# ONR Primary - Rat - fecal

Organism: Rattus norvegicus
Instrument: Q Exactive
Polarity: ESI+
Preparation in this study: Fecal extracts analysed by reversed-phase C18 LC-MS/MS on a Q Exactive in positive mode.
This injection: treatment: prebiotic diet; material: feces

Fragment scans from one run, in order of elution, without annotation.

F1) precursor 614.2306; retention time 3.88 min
60.0124 3
70.0653 3
104.0530 26
229.1016 8
257.0954 100
299.2880 4
340.1334 18
368.1296 39

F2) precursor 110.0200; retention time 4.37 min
67.0546 5
72.9375 3
77.9989 13
87.0042 100
88.0043 5
90.9477 3
96.0093 10
97.0096 3

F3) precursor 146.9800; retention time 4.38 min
55.9350 2
64.9278 20
65.9434 2
91.0542 3
105.0701 4
105.9539 10
119.0857 8
122.0199 3
123.9644 100
124.0150 35
128.9508 4
130.0251 2

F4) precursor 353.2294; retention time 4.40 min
93.0703 5
95.0858 4
105.0704 3
105.0770 4
145.1012 3
157.1020 5
171.1173 4
197.1323 4
211.1479 4
239.9536 3
252.7280 4
335.2383 11
353.2274 100

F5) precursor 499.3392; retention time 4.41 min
75.0267 10
150.8163 6
159.2034 7
180.1017 14
235.1274 7
240.9505 6
245.2495 6
266.2812 7
300.7037 6
301.2775 7
499.3411 100

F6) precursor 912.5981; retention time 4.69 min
431.2769 64
432.2825 11
502.2992 2
503.3003 3
504.3119 100
505.3166 14

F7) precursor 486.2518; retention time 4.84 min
77.0224 27
80.9480 45
206.8637 6
375.2129 7
427.2463 12
445.2225 14
463.2369 100
463.7676 7
464.2426 7

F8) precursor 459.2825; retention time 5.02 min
53.0386 3
75.7824 3
89.5199 3
90.7590 3
105.2995 4
136.2350 3
189.5951 3
400.2479 21
459.2817 100

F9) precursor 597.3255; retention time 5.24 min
59.0016 6
180.1020 68
228.1028 84
341.1864 100
369.1821 24
420.8206 6
467.4068 6

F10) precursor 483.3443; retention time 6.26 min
67.9573 5
83.9982 6
95.0531 5
133.0832 6
151.1434 7
167.1957 6
374.8963 9
483.3445 100

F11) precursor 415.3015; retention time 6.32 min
64.9776 2
80.9480 3
88.9930 2
90.9766 3
115.0366 41
159.1160 2
161.9641 2
225.1533 2
415.3031 100

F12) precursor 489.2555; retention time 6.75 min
90.9768 28
417.7821 4
421.2692 100
422.2714 16
489.2559 19

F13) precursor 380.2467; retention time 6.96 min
189.0059 7
199.0260 5
321.2092 60
339.1830 9
339.2204 100
340.2229 6
342.7520 6
357.2312 53
360.9815 6

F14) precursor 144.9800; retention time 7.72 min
62.9295 19
103.9556 12
121.9662 100
144.9822 5

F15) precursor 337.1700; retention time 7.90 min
62.9287 5
64.9777 27
80.9482 11
97.1010 6
107.8874 7
131.0003 9
142.9997 9
148.9713 6
155.0002 6
157.0158 10
170.9950 12
171.0310 10
174.9897 37
179.0370 8
183.0313 12
185.0105 32
189.0055 100
202.9540 7
203.0213 14
211.0281 9
220.8070 6
225.0423 41
335.1519 9
337.1678 32

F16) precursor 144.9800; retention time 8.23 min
62.9295 17
103.9556 11
121.9662 100
144.9823 6

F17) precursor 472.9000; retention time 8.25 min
64.9778 100
94.9742 7
141.0735 11
159.1370 6
184.8893 11
200.9522 76
217.2318 6
254.8373 7
280.9944 7
346.7895 8

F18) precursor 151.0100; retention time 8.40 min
53.0347 3
62.9960 3
87.0041 28
88.0043 100
97.0096 49
102.9399 3
105.0704 3
111.0204 8
113.9638 13
115.9640 15
116.9718 3
131.9751 4
133.9743 6
134.0709 4
138.9800 6

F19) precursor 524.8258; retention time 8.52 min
52.0416 5
94.0024 7
120.9073 7
184.8892 100
237.1109 8
252.8763 75
320.8640 36
461.0697 7

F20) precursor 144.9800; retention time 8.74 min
62.9295 18
103.9556 12
121.9662 100
144.9822 5

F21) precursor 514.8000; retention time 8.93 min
54.0311 6
61.0860 7
90.9766 7
127.1068 7
168.8676 7
184.8890 100
209.1929 9
242.8483 14
252.8764 12
253.0499 8
333.3076 8
347.9834 9
397.3499 8
505.5807 8

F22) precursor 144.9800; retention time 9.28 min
62.9295 19
103.9556 11
121.9662 100
144.9821 6

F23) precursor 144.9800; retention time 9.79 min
62.9295 18
103.9556 11
121.9662 100
144.9821 5

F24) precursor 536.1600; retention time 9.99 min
73.0471 13
91.0575 22
149.0449 21
167.0556 43
195.9709 4
221.0848 3
223.0637 4
225.0435 5
239.0954 8
263.9583 3
281.0504 14
283.0298 6
299.0614 100
300.0620 12
344.9768 13
359.0291 7
415.0366 8

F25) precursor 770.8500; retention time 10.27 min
59.0496 8
90.9768 47
144.1291 6
158.9639 70
201.1093 7
226.9516 100
362.9215 8
410.2488 7
507.5480 9
531.5404 8

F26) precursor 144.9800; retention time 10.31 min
62.9294 18
103.9555 11
121.9661 100
144.9821 5

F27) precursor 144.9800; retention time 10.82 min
62.9295 17
103.9556 11
121.9662 100
144.9822 6

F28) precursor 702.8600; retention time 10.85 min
90.9768 73
158.9643 74
226.9518 100
255.7622 5
362.9289 10
376.9795 5
393.4210 5
407.8923 4

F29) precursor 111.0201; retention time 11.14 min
69.0450 100
70.0658 60
88.0046 75

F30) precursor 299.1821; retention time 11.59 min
56.9827 5
90.9767 10
162.9982 13
226.1847 8
299.1827 100
